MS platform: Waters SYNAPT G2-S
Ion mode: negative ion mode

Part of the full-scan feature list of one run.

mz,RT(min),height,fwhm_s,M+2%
254.923,1.38,4.5e2,20,-
239.901,1.38,3.5e2,32,-
444.015,1.46,1.4e3,15,-
152.071,1.46,1.2e3,15,-
382.026,1.46,9.9e2,12,-
171.026,1.46,7.7e2,20,-
229.068,1.46,6.8e2,15,-
323.034,1.46,5.9e2,20,-
146.024,1.46,5.7e2,16,-
160.999,1.46,5.3e2,15,-
235.924,1.46,4.2e2,23,-
254.915,1.46,3.9e2,32,-
259.080,1.46,3.7e2,28,-
121.029,1.46,3.5e2,20,-
108.045,1.51,1.4e3,25,-
103.040,1.51,1.3e3,25,-
267.094,1.51,1.1e3,15,-
210.037,1.51,1.0e3,28,-
112.985,1.51,5.9e2,40,-
135.030,1.51,5.7e2,32,-
146.961,1.51,3.1e2,25,-
308.094,1.51,3.0e2,32,-
164.926,1.51,2.8e2,28,-
174.955,1.57,1.4e3,33,-
311.035,1.57,1.1e3,20,-
130.966,1.57,4.6e2,32,-
206.976,1.57,4.5e2,20,-
405.095,1.65,1.3e3,28,-
269.075,1.65,1.0e3,15,-
265.031,1.65,9.8e2,20,-
266.024,1.65,6.3e2,23,-
331.088,1.65,3.7e2,20,-
101.941,1.65,3.7e2,28,-
246.042,1.71,1.3e3,21,-
276.053,1.71,1.1e3,17,-
229.118,1.71,8.7e2,20,-
145.930,1.71,7.4e2,36,-
339.027,1.71,7.1e2,20,-
111.045,1.79,1.2e3,21,-
202.071,1.79,8.9e2,20,-
